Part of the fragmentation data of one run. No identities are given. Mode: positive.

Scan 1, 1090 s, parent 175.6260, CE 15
122.0721   45; 123.0799   46; 160.1118   45; 161.9298   50; 162.0895   100

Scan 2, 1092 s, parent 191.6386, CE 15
54.0027   62; 56.0306   58; 58.9765   55; 68.0566   68; 71.9290   36;
71.9407   58; 94.8916   40; 106.0988   57; 108.0820   77; 108.9617   36;
118.0857   92; 121.9236   41; 125.9528   58; 129.9280   43; 135.0803   45;
135.1535   51; 148.1579   72; 153.0031   55; 153.8198   49; 166.1398   72;
166.8911   100; 186.0872   55

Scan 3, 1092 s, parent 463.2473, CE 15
124.0740   12; 149.0963   17; 153.0774   18; 233.1662   18; 237.1309   13;
254.1089   11; 266.1382   33; 279.1509   12; 312.7370   17; 355.6828   13;
391.9157   12; 396.1501   21; 404.1723   100; 405.1750   42; 406.1823   19;
406.2449   12; 407.2191   14; 422.8386   32; 436.2433   20; 436.4079   17;
440.2173   19; 463.2441   51

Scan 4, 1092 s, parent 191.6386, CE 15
61.0119   70; 117.0618   37; 134.9917   100; 154.9833   65

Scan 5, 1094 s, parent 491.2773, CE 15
99.0671   4; 112.0779   2; 123.0848   2; 153.1142   3; 163.1129   8;
173.1011   2; 177.0876   2; 183.1069   2; 192.1386   3; 210.9916   2;
238.1170   2; 266.1739   4; 276.1601   9; 294.1711   22; 386.1988   3;
414.1997   5; 421.2397   3; 432.2038   100; 433.2067   28; 434.2071   7;
435.6896   2; 491.2769   26

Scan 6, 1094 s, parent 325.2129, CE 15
105.0212   4; 112.0777   4; 123.0447   3; 136.0785   4; 138.9980   3;
141.0375   4; 153.0906   4; 168.0990   6; 173.0617   4; 181.0763   5;
196.1129   4; 211.1161   4; 211.1476   6; 220.1341   4; 223.1492   4;
238.1422   16; 250.9682   5; 266.1132   5; 266.1398   100; 267.1418   18;
268.1519   4; 325.2103   21

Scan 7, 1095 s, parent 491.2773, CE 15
107.0866   3; 111.0068   2; 121.1001   4; 162.1268   4; 163.1141   4;
166.0525   3; 173.0950   5; 191.1066   16; 220.1342   3; 248.1627   5;
266.1735   5; 276.1626   8; 294.1396   3; 294.1697   21; 386.1971   3;
414.1935   6; 415.2015   6; 432.2040   100; 433.2044   14; 433.2125   5;
434.2004   5; 491.2767   36

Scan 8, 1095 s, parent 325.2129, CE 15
103.0237   5; 107.0872   8; 108.0913   9; 121.0654   7; 131.0528   7;
135.0806   7; 137.1199   6; 148.1146   8; 164.1120   7; 181.0737   11;
182.0848   8; 196.1160   5; 227.1714   9; 238.1435   8; 266.1394   100;
266.7727   8; 267.1388   10; 267.1474   8; 268.1415   11; 268.1541   6;
268.2644   14; 325.2104   35

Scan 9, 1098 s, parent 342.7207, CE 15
98.0929   38; 102.9192   36; 108.0892   21; 125.1055   26; 138.0559   25;
166.0853   21; 170.1099   22; 173.0636   25; 184.9957   32; 194.1189   36;
203.1655   28; 207.1237   58; 218.1466   30; 221.0287   40; 230.1126   20;
230.1519   22; 241.2388   32; 244.1671   38; 283.2869   31; 286.1508   49;
313.1862   100; 314.1826   42

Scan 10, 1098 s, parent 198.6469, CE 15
84.0834   81; 91.0098   56; 143.1142   100

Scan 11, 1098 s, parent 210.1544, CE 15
92.0493   58; 93.0717   100; 118.0671   81

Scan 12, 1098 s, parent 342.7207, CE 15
78.9856   26; 84.0468   23; 133.0860   24; 157.0663   23; 168.1031   19;
190.0681   48; 195.1286   29; 200.1470   18; 208.1351   18; 220.1353   21;
241.1273   22; 243.8056   23; 244.1644   35; 263.1743   23; 276.1836   25;
284.2646   19; 284.9921   47; 285.1462   58; 287.2091   22; 306.0737   44;
313.1838   100; 336.1951   37

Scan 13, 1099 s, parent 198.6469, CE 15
112.0764   47; 117.1376   58; 121.0636   47; 123.0808   100; 124.0746   70;
147.0114   42; 147.0794   63

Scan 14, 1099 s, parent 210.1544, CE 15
79.0563   75; 87.0655   78; 95.0851   55; 126.1276   47; 194.0873   100

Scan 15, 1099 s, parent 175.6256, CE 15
63.8844   31; 84.0469   76; 85.9099   86; 86.9350   39; 90.0871   37;
108.9202   21; 110.0017   21; 110.9115   32; 115.0323   45; 121.0648   17;
122.0756   22; 126.1541   65; 126.8400   23; 130.0352   28; 145.9388   31;
146.0761   22; 146.8166   16; 150.9047   16; 152.1679   100; 159.9684   18;
160.8040   38; 165.1339   79

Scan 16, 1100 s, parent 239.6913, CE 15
81.0704   68; 122.0739   48; 126.0754   97; 136.1136   61; 138.0556   55;
151.0873   67; 159.1138   49; 164.0727   80; 167.1103   56; 177.0663   48;
178.0641   71; 179.0786   52; 180.0880   65; 189.1397   57; 191.1207   100;
192.1346   57; 193.0989   56; 206.0889   56; 210.1549   73; 210.1658   53;
211.1416   64; 234.1318   56

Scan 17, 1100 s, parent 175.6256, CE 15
60.0802   100; 80.0485   74; 107.0157   21; 134.0476   38; 134.0742   92;
136.0234   84; 164.0700   37; 164.0923   34; 171.0992   54

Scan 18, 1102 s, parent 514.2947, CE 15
176.1474   11; 202.1209   10; 231.1509   8; 250.9682   9; 261.1575   10;
289.2138   10; 310.3479   22; 317.1844   13; 353.0792   10; 368.2075   8;
394.1774   8; 402.3240   8; 408.2924   12; 428.2290   8; 454.2355   12;
455.2209   69; 456.2102   21; 456.2261   20; 456.2353   13; 457.2165   15;
458.6857   10; 514.2927   100

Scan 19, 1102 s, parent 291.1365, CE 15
57.0580   6; 91.0559   6; 110.0841   5; 125.1093   100; 126.1109   10;
127.0960   8; 129.0699   6; 134.0977   14; 135.0988   5; 138.9562   16;
150.0936   12; 164.0706   7; 169.0681   6; 171.1139   5; 180.0986   6;
189.0574   15; 206.1166   5; 207.1542   5; 211.0765   11; 213.0971   7;
223.0840   7; 258.1880   6

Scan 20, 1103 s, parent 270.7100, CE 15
78.9853   57; 111.0688   58; 125.9667   35; 130.0679   36; 143.1214   37;
146.0918   42; 178.0873   56; 178.1230   56; 184.0889   36; 190.1238   85;
194.0807   34; 206.1181   49; 208.1319   52; 215.1045   34; 224.1276   36;
244.1662   39; 244.1907   100; 247.1431   55; 252.1156   55; 252.1234   41;
253.1257   62; 266.0233   40

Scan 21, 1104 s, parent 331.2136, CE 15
125.1101   47; 152.0694   47; 152.1083   95; 165.1013   52; 175.1087   72;
182.0850   42; 189.1252   39; 198.1336   56; 203.1261   44; 212.1291   64;
237.1192   42; 251.1737   42; 253.7180   42; 263.1323   58; 272.1343   53;
273.1401   43; 276.0375   65; 294.1694   100; 301.6742   61; 301.6799   89;
302.1760   73; 320.1853   44

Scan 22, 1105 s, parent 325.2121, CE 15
107.0876   9; 111.0813   12; 122.0766   4; 137.0978   10; 145.0888   4;
153.0923   16; 167.0967   6; 176.0927   5; 178.1257   6; 182.0855   6;
211.1315   4; 238.1454   17; 239.1459   5; 252.1174   6; 257.1151   7;
264.3193   7; 266.1375   100; 267.1368   4; 267.1449   14; 268.2672   9;
325.2077   14; 325.2139   17

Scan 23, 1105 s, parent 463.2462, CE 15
142.9252   10; 165.1833   13; 205.0284   15; 215.0415   16; 265.0340   16;
266.1410   25; 272.8661   12; 307.1490   9; 329.3430   17; 340.3242   11;
345.0746   9; 364.6587   10; 395.2367   14; 396.6548   15; 404.1761   100;
409.1708   11; 418.4272   13; 434.7089   17; 441.9034   16; 443.0832   9;
457.3094   12; 463.2459   51

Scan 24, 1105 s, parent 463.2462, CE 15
111.0797   14; 135.1082   15; 166.0856   23; 181.0724   14; 186.1512   18;
193.1408   12; 202.0986   15; 210.1504   11; 235.8810   11; 266.1346   20;
266.7197   10; 283.7379   13; 322.0498   21; 346.1337   13; 377.2151   17;
404.1755   100; 406.1787   18; 406.1888   10; 419.1251   11; 447.3818   12;
457.1428   15; 463.2440   11

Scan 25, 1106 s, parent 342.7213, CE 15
63.0292   21; 78.9852   28; 113.0820   20; 121.0655   24; 148.1134   21;
166.1073   23; 177.1142   22; 180.1015   27; 185.8904   39; 246.0448   21;
261.2263   21; 263.7727   26; 275.1798   37; 284.1057   47; 291.9458   23;
292.8430   20; 304.7156   19; 310.8539   23; 312.6859   44; 313.1870   100;
313.6881   22; 315.1934   24

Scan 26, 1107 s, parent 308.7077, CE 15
116.0602   34; 125.0616   40; 134.9925   43; 153.0027   65; 153.1140   44;
155.0946   50; 182.1165   34; 185.0824   30; 190.1218   37; 190.1430   64;
210.8566   26; 249.1577   100; 250.1447   83; 250.1636   69; 251.1275   26;
251.1349   97; 251.1795   28; 252.1203   73; 252.1553   26; 279.1693   55;
296.1892   34; 297.0634   31

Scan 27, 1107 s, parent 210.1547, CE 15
62.8963   38; 95.0594   100; 100.0757   41; 108.0687   72; 125.0802   38;
152.1098   69; 187.0515   74

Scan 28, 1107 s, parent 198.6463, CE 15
83.0564   100; 114.1294   20; 152.9804   10

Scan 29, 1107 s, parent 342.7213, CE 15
81.0689   27; 99.0690   37; 107.0855   30; 112.0773   63; 125.1090   41;
132.0442   37; 145.1017   21; 166.0849   25; 181.1192   29; 213.1300   22;
244.1695   68; 248.1670   22; 258.1471   27; 263.1201   23; 266.1399   36;
283.2842   36; 284.1494   56; 288.1317   31; 313.1770   46; 313.1844   100;
325.2157   25; 329.1487   23

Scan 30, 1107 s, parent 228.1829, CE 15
93.0714   41; 98.0602   26; 99.0435   51; 117.1357   36; 118.0705   50;
121.0676   100; 123.0797   30; 125.1064   55; 131.0851   55; 136.1181   57;
139.0498   34; 139.0958   50; 140.0621   88; 145.0992   63; 150.0545   92;
150.0996   42; 178.1243   54; 189.0595   37; 192.9822   51; 193.1311   68;
199.1488   67; 206.1533   34

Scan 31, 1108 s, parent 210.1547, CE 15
134.1750   100; 154.9834   75; 189.0595   82; 190.1227   79

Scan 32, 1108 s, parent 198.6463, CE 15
75.9452   30; 88.0410   35; 96.0822   27; 100.0747   50; 112.0769   66;
115.9657   100; 121.1045   94; 135.0314   50; 170.0891   27; 195.2422   26

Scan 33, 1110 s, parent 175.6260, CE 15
60.0337   68; 75.9776   52; 83.0444   57; 86.8902   37; 90.0109   71;
96.0145   36; 99.9202   100; 118.0644   50; 121.0308   61; 121.8876   71;
125.1407   82; 131.1441   52; 132.0719   37; 136.1187   36; 137.0841   36;
138.8710   66; 146.0013   54; 161.1714   45; 163.1647   54; 164.0714   32;
166.0878   73; 173.9623   43

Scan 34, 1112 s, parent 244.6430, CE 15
68.0587   42; 95.0857   55; 121.0677   79; 123.0824   53; 143.1201   60;
144.1224   36; 162.9712   28; 176.1445   87; 187.0425   100; 191.0000   57;
207.0341   49; 208.1454   38; 209.0057   38; 209.0143   53; 227.0787   43

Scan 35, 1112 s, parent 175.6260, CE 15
85.8338   24; 94.0648   22; 136.0406   39; 139.7570   66; 165.0765   18;
166.4912   100

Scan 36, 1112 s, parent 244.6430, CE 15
74.0995   77; 95.0839   19; 106.0647   18; 120.0805   44; 122.0616   23;
131.0509   26; 143.1184   20; 146.0616   21; 149.0553   42; 151.0282   64;
151.1116   35; 153.0466   35; 163.1336   25; 165.1522   50; 188.9877   23;
190.9997   100; 203.1084   26; 206.1139   61; 224.1309   39; 225.0399   21;
227.1717   18; 234.1187   38

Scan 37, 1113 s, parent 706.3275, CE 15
69.0334   29; 70.0392   11; 155.0707   47; 157.0800   13; 166.0865   22;
177.0437   100; 179.0421   24; 246.1136   12; 259.1147   12; 283.0472   20;
285.0476   25; 336.0539   26; 338.0479   26; 431.1928   16; 433.5210   11;
477.4456   24; 549.7470   18; 586.5029   14; 596.3718   13; 647.2849   17;
683.6564   21; 706.3262   11

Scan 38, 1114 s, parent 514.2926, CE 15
112.0769   10; 137.0689   7; 153.1147   5; 176.1404   5; 186.1292   5;
232.1347   8; 242.0959   11; 250.1586   8; 265.1479   6; 289.1943   9;
412.1172   6; 427.2278   6; 428.2321   9; 454.2319   9; 454.2475   6;
455.2023   6; 455.2244   45; 456.2044   10; 456.2190   24; 458.2191   9;
458.3354   6; 514.2944   100

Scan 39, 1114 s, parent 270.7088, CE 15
119.1034   40; 123.0814   27; 124.0785   20; 126.0920   45; 133.1003   34;
138.0564   27; 143.1198   62; 144.0806   22; 155.0949   43; 167.0942   38;
178.1228   38; 188.1226   27; 195.0850   21; 197.0858   22; 198.0597   26;
206.1196   48; 215.1038   54; 241.1565   21; 244.1702   36; 249.1571   30;
252.1227   100; 253.1233   21

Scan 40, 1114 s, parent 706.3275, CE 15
69.0333   100; 155.0694   48; 177.0411   30; 177.0463   81; 179.0397   66;
194.1208   10; 194.9091   18; 241.1067   22; 283.0474   30; 283.0525   19;
285.0491   14; 336.0521   67; 338.0523   35; 338.7500   11; 338.8567   14;
518.2269   16; 554.8097   21; 620.6707   12; 647.2806   16; 649.4037   23;
667.9557   12; 706.3201   19

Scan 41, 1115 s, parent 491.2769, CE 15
121.1044   3; 162.1266   7; 163.1107   5; 191.1074   9; 248.1629   6;
276.0883   5; 276.1580   7; 276.1682   4; 277.1643   5; 294.1678   17;
295.1720   6; 386.1983   7; 402.7328   4; 414.1952   12; 415.1963   5;
431.1920   4; 432.2043   100; 432.8177   5; 433.2079   37; 434.2036   11;
434.2115   3; 491.2764   22

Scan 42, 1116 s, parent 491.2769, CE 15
145.0998   3; 145.1058   6; 153.1133   3; 163.1121   4; 191.1063   6;
209.1164   3; 266.1730   6; 266.1800   7; 267.1820   4; 276.0883   4;
276.1592   5; 294.1711   11; 295.1774   5; 354.1345   3; 364.1539   4;
386.2004   7; 414.1902   14; 432.2040   100; 433.2095   37; 434.2065   10;
435.2052   5; 491.2760   38

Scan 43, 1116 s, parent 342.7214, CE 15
112.0792   87; 133.0154   74; 133.0305   61; 134.9922   100; 145.8130   64;
147.0119   61; 150.0931   78; 164.0700   80; 166.0892   56; 194.1189   55;
241.2350   61; 245.8089   57; 255.2146   62; 265.7533   58; 273.1974   54;
278.3066   64; 284.1436   90; 285.1461   60; 289.1999   84; 313.6839   75;
322.2871   57; 339.3103   78

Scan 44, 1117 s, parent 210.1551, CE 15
84.0413   66; 105.0703   27; 171.1447   24; 189.1797   100

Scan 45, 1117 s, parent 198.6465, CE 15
98.9637   18; 120.0812   48; 130.0850   100; 166.0863   42

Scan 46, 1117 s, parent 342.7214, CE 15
71.0498   70; 78.9851   76; 89.0062   89; 95.0870   54; 108.0824   73;
112.0760   74; 123.0809   61; 125.0720   96; 134.9939   98; 161.1090   62;
165.1384   53; 246.0353   58; 261.1597   67; 266.1419   63; 274.1398   82;
284.1493   84; 304.6795   61; 313.1846   100; 313.6830   90; 314.1231   62;
317.1900   68; 317.6739   80

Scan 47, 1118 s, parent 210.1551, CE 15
95.0233   75; 98.0841   81; 110.0606   100; 122.0636   97; 124.0420   50;
208.1382   75

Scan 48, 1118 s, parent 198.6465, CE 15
98.9615   58; 103.9238   48; 112.0783   48; 139.9473   74; 140.1076   61;
148.1124   68; 168.0242   100; 177.0960   94

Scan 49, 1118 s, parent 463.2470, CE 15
107.9123   14; 112.0746   16; 119.9635   15; 143.1209   32; 165.1412   19;
190.0586   17; 192.9957   21; 207.0362   21; 213.7941   27; 265.7222   17;
354.3800   24; 379.8701   21; 384.7159   15; 403.1892   14; 404.1722   100;
422.7752   15; 442.1616   16; 444.3862   21; 445.1881   18; 448.7032   24;
455.4879   15; 463.2490   33

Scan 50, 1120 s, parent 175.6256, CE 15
52.3002   29; 57.9542   44; 58.3052   29; 102.1543   73; 120.0433   53;
133.0943   100; 172.7791   58

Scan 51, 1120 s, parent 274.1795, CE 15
78.0435   28; 78.9867   26; 80.9828   25; 81.0698   19; 93.0717   23;
96.0447   20; 121.0633   60; 122.0695   42; 123.0441   24; 146.0894   31;
148.0773   19; 164.1076   34; 172.0254   18; 178.1243   24; 206.1201   34;
211.1765   21; 215.1030   37; 216.1302   31; 244.1752   23; 252.1196   28;
252.1248   100; 253.1263   22

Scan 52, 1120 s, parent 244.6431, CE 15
69.0330   26; 80.0173   31; 121.0672   47; 125.0787   47; 126.0927   37;
131.0610   31; 134.0155   40; 143.1192   30; 178.0907   28; 180.0884   28;
180.1009   97; 188.1201   47; 189.0236   26; 191.0010   23; 207.0305   100;
207.0357   92; 213.1375   47; 217.0872   23

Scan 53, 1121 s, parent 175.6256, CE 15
63.9354   100; 113.1130   21; 118.1403   14; 122.0974   27; 143.1195   22;
158.1543   42

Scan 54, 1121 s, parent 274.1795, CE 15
69.0013   37; 78.0352   45; 78.9864   28; 110.1006   63; 112.0746   99;
119.0482   44; 119.0828   42; 126.0952   30; 134.0965   33; 150.0895   30;
162.0966   32; 178.1250   69; 184.0982   33; 188.1082   44; 193.1293   46;
214.1086   47; 217.1362   30; 234.1118   27; 247.1052   42; 248.1810   35;
252.1220   100; 261.1592   29

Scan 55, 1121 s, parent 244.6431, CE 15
107.0845   43; 136.0773   41; 144.0708   93; 162.9716   50; 165.0727   100;
175.0890   91; 178.1237   41; 178.9652   46; 179.0039   43; 191.0012   76;
191.2146   41; 195.0659   67; 207.0333   52; 223.1798   48; 225.1317   48

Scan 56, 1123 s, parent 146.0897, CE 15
59.9479   39; 69.0032   49; 77.8992   96; 80.9427   66; 89.0693   47;
96.9014   55; 101.0466   24; 104.0166   19; 113.0262   26; 113.9941   39;
115.9340   85; 117.9913   46; 121.1642   43; 124.0071   35; 129.1210   47;
129.8678   50; 130.0386   20; 132.9754   100; 134.1129   22

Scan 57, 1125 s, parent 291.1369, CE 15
87.9692   10; 96.0471   7; 109.0833   7; 112.0764   4; 121.0660   6;
124.0780   6; 124.9610   8; 125.1084   100; 126.0909   11; 165.1272   9;
180.1016   4; 188.0394   5; 189.0567   11; 193.1353   4; 231.1461   12;
234.1116   22; 241.8018   7; 242.1541   8; 266.1365   5; 266.1785   8;
276.1964   9; 291.1353   32

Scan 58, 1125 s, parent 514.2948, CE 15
119.0841   6; 161.1346   7; 193.0929   8; 249.1624   7; 272.1645   9;
289.1859   26; 289.1940   11; 309.1210   7; 327.1763   7; 333.1647   6;
335.1953   12; 448.6999   8; 454.2385   39; 455.2202   35; 455.2325   6;
456.2091   7; 456.2240   36; 456.3498   7; 457.1969   10; 464.3576   6;
485.6922   7; 514.2900   100

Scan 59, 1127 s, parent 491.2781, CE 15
107.0844   4; 191.1093   5; 208.1333   6; 248.1634   6; 276.1585   3;
276.1658   4; 294.1689   24; 295.1742   7; 296.1824   3; 312.1812   3;
386.2007   2; 410.1706   2; 414.1990   7; 415.1967   3; 431.1875   4;
432.2053   100; 433.1964   8; 433.2064   9; 434.2007   10; 435.2023   4;
491.2723   12; 491.2833   16

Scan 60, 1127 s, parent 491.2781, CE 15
82.0674   6; 113.0604   4; 147.0104   4; 163.1110   8; 181.1397   4;
191.1069   7; 219.1033   4; 243.1673   5; 269.8488   4; 294.1665   7;
294.1720   15; 312.1314   4; 312.1808   4; 386.1976   3; 414.1994   6;
431.8859   5; 432.2034   100; 433.1981   4; 433.2093   14; 434.2063   10;
487.4615   5; 491.2807   41

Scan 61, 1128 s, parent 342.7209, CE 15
74.0979   22; 100.0768   29; 112.0733   20; 155.0513   21; 156.1312   26;
166.8646   31; 204.7770   28; 206.8004   30; 207.1447   24; 239.1747   22;
240.1191   24; 249.1613   22; 252.1185   29; 266.1382   34; 278.2518   23;
284.1481   21; 291.7784   31; 302.9901   28; 304.9832   28; 306.9296   29;
313.1846   100; 313.6955   25

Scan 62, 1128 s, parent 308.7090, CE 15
93.0715   49; 103.0565   78; 112.0756   57; 117.1393   39; 134.0990   36;
134.9920   100; 136.0735   42; 150.0565   48; 153.0012   41; 163.1119   90;
165.0918   35; 178.0804   46; 180.1026   32; 210.1550   57; 222.0847   40;
234.0849   35; 235.1461   43; 237.8533   35; 249.1627   60; 250.1382   52;
251.1351   29; 279.1775   54

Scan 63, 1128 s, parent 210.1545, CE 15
94.0675   24; 101.0873   28; 112.0777   28; 139.0206   43; 141.0977   60;
154.1232   51; 168.9973   31; 189.1597   100; 191.1240   35

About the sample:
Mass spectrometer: Waters SYNAPT G2-S
